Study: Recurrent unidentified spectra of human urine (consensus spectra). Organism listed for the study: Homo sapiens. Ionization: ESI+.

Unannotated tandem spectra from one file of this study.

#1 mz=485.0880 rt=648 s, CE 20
(485.0872) 999; (467.1055) 88; (446.0756) 79; (441.0971) 89; (439.1079) 56
(428.0656) 693; (415.3857) 38; (410.0551) 762; (397.1096) 48; (391.6840) 36
(383.0775) 72; (382.9707) 128; (365.0662) 147; (337.2863) 44; (326.0546) 207
(325.7140) 37; (308.0448) 166; (294.2095) 36; (291.2571) 33; (291.0294) 101
(290.0388) 24; (284.0966) 41; (270.0293) 57; (265.0995) 42; (252.0184) 140
(227.2798) 41; (177.0553) 117; (155.8177) 29; (115.8394) 34; (112.1381) 44
(110.0462) 24; (95.0880) 27; (80.9128) 41; (60.0505) 26

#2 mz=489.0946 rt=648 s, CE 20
(473.3914) 33; (470.9879) 37; (429.0612) 999; (414.0499) 37; (403.2997) 40
(397.9559) 33; (386.9634) 51; (372.0402) 120; (368.9768) 127; (354.0307) 77
(316.7336) 34; (293.9543) 38; (285.3528) 34; (269.9638) 29; (264.2634) 19
(252.0183) 77; (240.0246) 73; (217.9492) 19; (216.1734) 34; (199.9159) 32
(199.8618) 32; (177.0549) 93; (176.2130) 22; (173.0010) 35; (108.0420) 36
(98.9344) 24

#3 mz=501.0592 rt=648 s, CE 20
(501.0610) 53; (457.0667) 68; (441.8497) 33; (426.1184) 135; (426.0271) 999
(413.0801) 39; (403.2541) 34; (400.0465) 37; (398.1229) 34; (382.0369) 80
(351.0861) 265; (325.1611) 35; (325.1078) 67; (325.0704) 38; (323.0921) 243
(307.0010) 63; (302.0664) 166; (267.9908) 75; (256.0610) 250; (249.9793) 59
(215.9611) 37; (210.0764) 76; (201.0550) 352; (196.0326) 21; (177.0547) 700
(167.1423) 32; (163.9522) 29; (52.9795) 17

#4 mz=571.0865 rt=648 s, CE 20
(548.8840) 49; (500.2635) 50; (487.4608) 50; (465.7081) 49; (452.3057) 56
(422.2012) 49; (413.0670) 90; (410.0410) 679; (408.0261) 60; (395.0557) 188
(394.2138) 70; (392.0089) 127; (389.4608) 54; (368.0302) 52; (361.9398) 48
(350.0187) 698; (349.9978) 237; (349.0007) 52; (348.0201) 61; (336.0204) 103
(330.0288) 61; (322.0240) 263; (320.0085) 126; (312.0392) 179; (300.1554) 101
(294.0287) 999; (282.9638) 51; (280.0139) 64; (275.9971) 117; (270.0286) 161
(252.0178) 302; (234.0075) 101; (208.1182) 46; (185.9731) 49; (81.1129) 49
(70.0651) 85

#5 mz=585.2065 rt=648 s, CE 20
(585.2078) 999; (567.1965) 52; (521.7932) 14; (509.6980) 13; (490.9074) 14
(470.4828) 13; (451.0821) 60; (423.0825) 12; (409.1826) 323; (409.0711) 61
(405.0730) 13; (402.1402) 14; (372.0389) 16; (330.0282) 43; (326.0186) 14
(318.0521) 14; (313.0869) 14; (294.0293) 24; (275.9686) 16; (272.9496) 13
(228.0365) 13; (203.1429) 12; (191.7689) 13; (178.2282) 28; (156.8333) 14
(111.9802) 14; (88.9309) 8; (85.0616) 13; (64.9846) 13

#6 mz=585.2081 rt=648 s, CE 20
(585.2086) 999; (575.0555) 22; (567.1984) 48; (451.0818) 52; (443.8498) 21
(409.1822) 232; (409.0710) 36; (374.4600) 20; (335.8388) 18; (332.8451) 16
(330.0295) 39; (293.0933) 19; (286.9424) 17; (239.1857) 22; (172.2250) 18
(144.0451) 18; (118.9373) 11; (106.9159) 20; (77.0556) 11; (64.9538) 20
(62.9223) 11

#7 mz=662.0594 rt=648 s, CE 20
(662.0619) 76; (542.0404) 52; (512.4825) 31; (485.0187) 269; (467.0074) 999
(466.9687) 47; (444.1767) 33; (393.6566) 34; (345.9631) 36; (177.0547) 101
(130.0495) 36; (127.0472) 32; (104.9907) 35; (104.0137) 31

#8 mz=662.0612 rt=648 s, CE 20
(662.0625) 89; (594.0974) 28; (591.8102) 30; (587.0280) 56; (542.0406) 54
(488.0426) 29; (485.0191) 338; (467.0078) 999; (281.9044) 28; (198.0317) 19
(179.0359) 31; (177.0547) 41; (130.8837) 34; (77.9115) 30; (68.9817) 18
(60.8945) 18; (58.9530) 30

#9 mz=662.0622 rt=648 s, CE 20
(662.0630) 91; (562.7011) 25; (542.0407) 43; (524.2507) 29; (485.0190) 287
(481.4478) 27; (467.0083) 999; (427.2363) 30; (421.7039) 29; (367.7248) 30
(347.0995) 29; (288.8051) 34; (252.7290) 27; (233.7462) 25; (233.0863) 28
(231.1289) 19; (218.0430) 34; (129.8406) 26; (67.9691) 16; (57.9994) 16
(57.9822) 28

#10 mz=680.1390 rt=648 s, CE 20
(641.9402) 48; (587.3694) 66; (503.0971) 54; (502.9925) 67; (485.0883) 999
(484.9831) 166; (448.5459) 54; (429.0621) 191; (428.0673) 67; (417.8883) 60
(410.0565) 169; (358.2320) 48; (337.8305) 53; (279.0571) 57; (274.0692) 67
(257.0477) 56; (232.0393) 54; (215.8193) 53; (215.2347) 35; (206.2134) 55
(178.2241) 89; (177.0551) 101; (105.8861) 31; (89.8913) 49; (81.9312) 59
(76.0869) 51; (67.0676) 32; (50.9733) 35

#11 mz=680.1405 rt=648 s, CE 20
(664.7589) 25; (645.9131) 22; (614.9966) 26; (609.4564) 21; (536.3026) 25
(527.9490) 21; (503.0984) 31; (502.9922) 116; (502.2440) 22; (485.0869) 999
(484.9819) 171; (469.9963) 23; (455.2662) 28; (429.0599) 173; (428.0652) 77
(415.0698) 27; (410.0551) 94; (382.9701) 26; (274.0683) 40; (264.1749) 25
(205.9240) 20; (178.2284) 40; (167.0111) 27; (144.0434) 24; (93.1247) 26
(92.1280) 24; (90.9625) 22; (86.0921) 13; (85.0216) 24; (64.0967) 22
(63.0694) 13; (62.9685) 22

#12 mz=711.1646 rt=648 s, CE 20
(646.6017) 17; (592.3658) 16; (498.6602) 16; (491.4059) 16; (447.7881) 14
(374.0867) 82; (373.3554) 16; (368.3101) 16; (360.0689) 999; (358.9436) 16
(267.1809) 17; (237.2742) 17; (206.0183) 16; (199.0211) 107; (197.1049) 16
(184.0369) 352; (179.9126) 13; (173.1805) 10; (113.8586) 13; (112.1105) 12

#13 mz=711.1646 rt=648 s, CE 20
(673.4326) 15; (607.9247) 14; (576.1509) 15; (555.9310) 15; (523.5294) 16
(457.5593) 16; (374.0847) 96; (374.0043) 39; (373.0054) 18; (362.8441) 17
(360.0688) 999; (356.0706) 17; (355.9949) 20; (315.1633) 15; (310.0903) 16
(285.8378) 15; (281.1411) 14; (265.2115) 15; (206.1484) 19; (203.9190) 15
(199.0213) 109; (184.0369) 357; (178.2260) 45; (144.0442) 38; (130.0653) 18
(61.9155) 14; (55.9397) 15

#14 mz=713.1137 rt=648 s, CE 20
(417.0622) 59; (412.0556) 140; (409.0296) 49; (408.0623) 26; (397.0710) 99
(394.0450) 999; (391.0187) 365; (385.0406) 26; (376.0343) 288; (372.0239) 22
(362.0752) 47; (361.0732) 55; (360.0706) 64; (357.0403) 65; (352.0343) 213
(349.0086) 241; (348.0395) 34; (334.0471) 34; (334.0239) 779; (330.9972) 172
(324.0392) 68; (321.0137) 41; (318.9976) 27; (316.0159) 30; (306.0286) 56
(303.0023) 52; (297.0247) 22; (296.0445) 40; (293.0187) 56; (278.0339) 90
(275.0078) 71; (232.9976) 44; (199.0215) 22; (185.0407) 29; (184.0369) 63
(162.0553) 34

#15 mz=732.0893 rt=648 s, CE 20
(597.8431) 11; (525.1339) 10; (508.9850) 11; (495.0025) 11; (413.0157) 101
(412.0187) 16; (398.0318) 81; (395.0058) 999; (394.0071) 245; (381.2466) 10
(380.0209) 158; (379.0209) 10; (376.9962) 25; (366.0140) 10; (362.0094) 29
(360.0698) 14; (333.0046) 18; (314.9942) 35; (309.0037) 15; (306.9890) 41
(297.0041) 17; (278.9938) 37; (192.9479) 11; (184.9795) 10; (178.2265) 16
(144.0451) 24; (130.0646) 11

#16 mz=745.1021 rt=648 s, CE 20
(547.4842) 41; (482.4921) 46; (476.2090) 37; (435.0501) 73; (433.2185) 49
(408.0226) 999; (407.0636) 56; (393.0835) 77; (390.0120) 544; (377.9150) 41
(377.3611) 45; (348.0469) 43; (348.0012) 891; (347.0435) 101; (346.1882) 34
(346.0228) 80; (334.0219) 99; (304.0117) 70; (287.1364) 29; (274.0015) 207
(246.0056) 49; (220.1719) 23; (213.7824) 40; (178.2270) 68; (173.7869) 39
(168.9329) 35; (162.0553) 60; (147.1839) 37; (144.0445) 89; (130.0656) 69
(112.8556) 47; (96.8609) 47

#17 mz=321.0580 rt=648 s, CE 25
(321.0597) 50; (303.0512) 34; (299.0795) 153; (298.0585) 37; (281.0693) 124
(278.0340) 39; (275.0433) 72; (260.0236) 124; (257.0691) 45; (257.0327) 85
(254.0317) 101; (252.8723) 95; (250.0397) 33; (249.8933) 35; (237.9077) 103
(236.9950) 32; (236.0213) 65; (232.0285) 62; (218.9972) 73; (213.0052) 52
(199.0956) 65; (199.0204) 999; (191.0020) 39; (181.0851) 143; (181.0097) 292
(171.0794) 34; (164.0776) 32; (163.0743) 184; (153.0901) 38; (146.0589) 90
(145.0249) 224; (135.0793) 116; (121.0635) 40; (121.0272) 39; (116.0692) 36
(93.0684) 37

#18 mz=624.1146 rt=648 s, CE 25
(429.0610) 999; (390.0502) 15; (385.0714) 14; (372.0395) 355; (354.0289) 317
(328.0496) 30; (327.0503) 15; (310.0393) 18; (309.0398) 134; (291.0293) 65
(271.0117) 13; (270.0288) 116; (269.9913) 75; (252.0183) 326; (251.9804) 19
(234.0077) 135; (215.9972) 30

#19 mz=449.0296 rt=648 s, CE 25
(375.0286) 11; (369.0418) 22; (351.0101) 13; (329.0084) 13; (295.0023) 15
(286.0019) 16; (285.0178) 19; (273.1291) 38; (273.1097) 18; (273.0737) 24
(271.9861) 999; (270.9928) 33; (269.9911) 35; (253.9755) 299; (252.9788) 16
(251.9799) 14; (225.9808) 13; (209.9863) 10; (196.0605) 34; (181.9906) 11
(177.0547) 14; (152.0703) 10; (121.0287) 53

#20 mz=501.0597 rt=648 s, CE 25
(426.0271) 566; (413.0787) 19; (411.0025) 16; (408.0165) 53; (400.0456) 30
(398.9422) 30; (382.3946) 15; (382.0374) 289; (380.9316) 18; (351.0864) 41
(350.0128) 19; (341.7761) 15; (325.1053) 19; (325.0124) 19; (323.0918) 57
(307.0017) 30; (306.0551) 20; (306.0059) 46; (305.0529) 25; (304.0500) 18
(302.0670) 21; (267.9906) 129; (260.0596) 29; (256.0608) 69; (249.9797) 77
(234.0759) 20; (221.9876) 15; (210.0768) 20; (208.0963) 17; (201.0547) 71
(177.0547) 999; (172.9625) 17; (145.0281) 36; (121.0287) 16; (112.8857) 16
(67.9179) 17

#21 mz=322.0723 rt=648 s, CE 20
(322.0723) 999; (297.0533) 9; (280.0272) 7; (278.0993) 5; (277.0958) 5
(270.0290) 9; (260.0595) 6; (255.0302) 13; (253.0213) 5; (252.0182) 19
(232.0268) 6; (204.0303) 60; (158.0248) 29; (129.0658) 8

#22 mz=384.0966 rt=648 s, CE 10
(384.0963) 999; (361.8253) 13; (361.0785) 13; (360.8243) 25; (343.0661) 9
(327.0182) 10; (323.9405) 28; (309.0646) 29; (300.0515) 9; (286.6825) 9
(264.0752) 23; (224.0566) 10; (218.8435) 9; (208.0966) 31; (208.0687) 11
(207.0654) 10; (206.7627) 9; (191.0692) 17; (178.2247) 16; (159.9498) 9
(121.0281) 12; (89.0404) 7; (85.9515) 6; (59.9672) 5; (50.9133) 9

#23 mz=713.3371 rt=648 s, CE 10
(713.3363) 438; (567.2741) 57; (528.6821) 56; (526.0878) 57; (498.0267) 57
(479.7255) 57; (479.3394) 50; (470.2253) 131; (422.2044) 110; (331.1574) 61
(326.1543) 55; (325.1509) 345; (301.1587) 70; (300.1559) 999; (285.8126) 59
(278.2184) 53; (254.9344) 47; (203.1027) 127; (197.1844) 35; (189.1920) 45
(173.0923) 158; (102.9819) 40; (91.9531) 50; (73.0937) 42

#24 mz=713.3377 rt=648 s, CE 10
(713.3362) 563; (592.2737) 49; (579.7261) 48; (567.2781) 100; (517.1981) 50
(502.2406) 49; (470.2253) 128; (422.2050) 143; (403.0651) 32; (346.1873) 54
(337.3897) 44; (330.3531) 49; (325.1510) 333; (301.1594) 55; (300.1559) 999
(289.7544) 47; (264.1033) 46; (241.9141) 29; (219.7501) 42; (203.1639) 50
(203.1031) 56; (130.1307) 44; (77.0184) 47; (76.0466) 28; (70.0654) 60
(58.9916) 50; (58.9003) 28

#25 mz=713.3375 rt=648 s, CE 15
(713.3420) 72; (701.9628) 43; (587.3571) 24; (567.2785) 85; (563.7627) 63
(506.2569) 32; (481.3746) 31; (470.2267) 81; (444.1284) 19; (430.8339) 38
(422.2037) 201; (420.4937) 36; (419.1973) 21; (325.1509) 242; (301.1585) 73
(300.1561) 999; (203.1031) 89; (188.9933) 37; (179.9147) 38; (178.2275) 89
(173.0922) 39; (161.8662) 37; (154.8043) 24; (137.0018) 21; (117.8555) 37
(112.9369) 28; (99.9021) 34; (78.1060) 41; (70.0654) 174; (51.0565) 38

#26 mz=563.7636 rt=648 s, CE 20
(535.2507) 81; (503.1460) 62; (450.2139) 69; (430.2022) 119; (381.6759) 70
(371.2279) 999; (357.0697) 54; (325.1489) 52; (268.1289) 161; (227.8446) 31
(150.0551) 60; (144.0447) 101; (136.1208) 32; (111.0898) 52; (70.0653) 463
(56.9348) 34

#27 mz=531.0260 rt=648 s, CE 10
(531.0231) 999; (469.1270) 60; (453.0419) 37; (435.0322) 45; (381.0153) 32
(362.8274) 33; (280.1577) 32; (246.7935) 33; (224.7534) 32; (198.0887) 29
(175.2129) 27; (143.9829) 34; (137.9075) 18; (133.1643) 17; (123.1464) 31
(75.0280) 31

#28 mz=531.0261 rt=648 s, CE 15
(531.0234) 999; (504.5724) 80; (486.8711) 70; (479.1577) 63; (435.0306) 103
(418.3526) 67; (408.8488) 48; (351.7730) 74; (334.8386) 70; (303.0742) 89
(286.8052) 80; (207.0037) 62; (197.8627) 70; (173.8806) 38; (72.0638) 38

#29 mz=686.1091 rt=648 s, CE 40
(679.0117) 44; (637.8970) 42; (636.0799) 47; (620.4048) 49; (563.0735) 43
(520.6530) 46; (446.4476) 40; (417.0180) 48; (407.0359) 147; (393.2173) 48
(389.0245) 791; (378.0075) 236; (371.4451) 45; (361.0298) 999; (359.0141) 124
(353.8750) 46; (350.0143) 304; (334.0179) 49; (333.6746) 53; (331.0186) 160
(323.2995) 43; (283.0881) 46; (277.9865) 44; (242.0116) 45; (223.2307) 44
(177.0545) 53; (162.0074) 44; (134.9079) 41; (131.9798) 44; (98.9937) 47
(97.9661) 43; (97.0601) 46; (88.0585) 39; (58.0341) 37; (55.9809) 48
(53.9092) 49

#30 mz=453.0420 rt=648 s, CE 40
(425.0244) 61; (408.1492) 44; (407.0362) 56; (401.0588) 48; (389.0247) 399
(383.0487) 81; (378.0089) 217; (370.2692) 38; (369.0347) 103; (365.0385) 83
(361.0298) 999; (359.0146) 177; (356.0396) 46; (351.0224) 63; (350.0136) 958
(345.0351) 52; (340.0078) 51; (334.0211) 61; (331.0196) 386; (321.0258) 49
(320.0017) 50; (306.0236) 92; (282.9187) 47; (275.9829) 65; (249.9795) 64
(244.9945) 43; (234.0086) 52; (233.9556) 43; (233.0203) 46; (217.0490) 48
(177.0546) 80; (169.1331) 41; (150.1157) 45; (150.0551) 43; (121.0284) 168
(105.8840) 48

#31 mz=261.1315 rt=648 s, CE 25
(261.1315) 999

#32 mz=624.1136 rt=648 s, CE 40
(372.0392) 71; (354.0285) 104; (344.0444) 15; (333.0279) 17; (328.0492) 36
(326.0336) 22; (315.0175) 61; (314.0334) 25; (310.0389) 27; (309.0393) 110
(296.0230) 43; (275.0339) 17; (271.0117) 22; (270.0285) 341; (269.9918) 46
(266.0337) 11; (257.0234) 11; (254.0084) 18; (253.0016) 27; (252.0179) 999
(251.9804) 18; (234.0073) 855; (226.0386) 76; (215.9968) 185; (213.0070) 82
(212.0230) 21; (208.0281) 118; (206.0123) 13; (194.9965) 72; (194.0125) 153
(190.0175) 30; (176.0019) 63; (157.9919) 17

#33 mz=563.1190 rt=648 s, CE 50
(450.0232) 54; (400.3874) 60; (388.0847) 57; (354.0927) 60; (338.1916) 56
(330.0264) 56; (280.0486) 95; (272.0197) 60; (270.0284) 244; (267.0645) 69
(257.1989) 35; (255.1544) 54; (252.0548) 70; (252.0180) 999; (246.0653) 106
(234.0073) 773; (229.0114) 63; (228.0540) 573; (226.0387) 375; (215.9967) 126
(210.0433) 239; (208.0280) 652; (194.0127) 430; (190.0174) 210; (178.2248) 174
(177.0546) 76; (176.0018) 206; (148.0759) 60; (145.0285) 61; (144.1074) 60
(121.0285) 97; (77.0192) 54; (74.0999) 53; (70.0651) 207; (63.0095) 51
(50.9212) 30

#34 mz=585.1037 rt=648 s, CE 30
(552.3705) 29; (517.7119) 30; (451.0815) 188; (423.0867) 253; (409.0714) 229
(408.0628) 28; (405.0761) 225; (391.0598) 60; (390.0497) 50; (372.0403) 40
(366.0656) 67; (332.0441) 137; (330.0284) 439; (326.0186) 41; (312.0390) 38
(308.0078) 106; (294.0293) 146; (292.9110) 34; (290.0336) 65; (286.0392) 63
(274.1813) 28; (274.0386) 224; (272.0233) 35; (270.0286) 317; (268.0495) 34
(256.0282) 118; (252.0181) 999; (250.0388) 115; (234.0076) 218; (232.0280) 40
(208.0281) 41; (178.2286) 42; (172.0755) 41; (144.0442) 41; (130.0652) 49
(114.0662) 33

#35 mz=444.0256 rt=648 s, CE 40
(387.0040) 58; (370.0013) 32; (368.9935) 90; (353.0223) 61; (352.0146) 48
(351.9907) 52; (343.0138) 84; (342.0057) 101; (340.9985) 506; (329.9824) 163
(326.0114) 92; (325.0017) 46; (323.9957) 999; (315.0190) 68; (312.9798) 244
(304.0031) 95; (299.0242) 56; (298.0164) 111; (297.0086) 140; (295.9769) 83
(285.9922) 106; (279.0066) 340; (267.9909) 210; (266.9812) 30; (260.0133) 32
(249.9801) 323; (242.0024) 51; (234.0084) 33; (233.0011) 70; (224.0006) 72
(222.9929) 115; (221.9851) 228; (204.9824) 120; (194.9981) 172; (165.9715) 30
(121.0287) 161

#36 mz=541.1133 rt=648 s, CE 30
(541.1173) 35; (514.3052) 30; (501.7861) 31; (491.7324) 29; (466.0808) 814
(456.1195) 78; (440.1026) 193; (438.1098) 255; (425.0784) 60; (423.0070) 28
(422.0918) 241; (407.0682) 118; (365.0659) 63; (326.0548) 666; (308.0443) 999
(300.0750) 42; (290.0336) 229; (285.1190) 29; (282.0647) 292; (267.0406) 30
(266.9915) 26; (264.0543) 277; (246.0441) 32; (236.0244) 28; (203.9081) 25
(189.9030) 33; (182.1903) 20; (177.0547) 875; (145.0282) 87; (119.0774) 33
(93.0110) 17; (73.9584) 26; (69.0021) 16

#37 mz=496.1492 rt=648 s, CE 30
(457.6949) 38; (443.5017) 19; (425.7525) 31; (409.1172) 999; (409.0857) 46
(405.9564) 32; (387.9375) 36; (275.0597) 237; (270.7909) 32; (243.7879) 34
(182.0313) 19; (177.0544) 67; (136.9916) 22; (91.0543) 30; (72.9257) 19

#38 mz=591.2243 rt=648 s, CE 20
(591.2240) 999; (433.1543) 10; (395.1860) 14

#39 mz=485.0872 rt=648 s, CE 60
(308.0444) 57; (300.0756) 82; (285.0521) 216; (282.0650) 518; (267.0415) 999
(264.0557) 409; (256.0256) 87; (253.0385) 288; (252.0181) 79; (251.0228) 64
(249.0309) 416; (238.0152) 506; (237.0073) 65; (235.9994) 120; (235.0279) 242
(235.0151) 64; (234.0439) 55; (234.0077) 105; (231.0203) 133; (226.0388) 215
(222.0200) 96; (220.0044) 197; (212.0230) 59; (210.0341) 99; (208.0282) 607
(199.0278) 67; (194.0126) 636; (190.0177) 304; (177.0547) 244; (176.0020) 289
(150.0075) 186; (149.0598) 104; (145.0285) 578; (117.0337) 287; (89.0388) 96
(56.9649) 207

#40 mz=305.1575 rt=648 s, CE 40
(305.1574) 999; (86.0319) 6; (85.0286) 19; (84.9597) 6
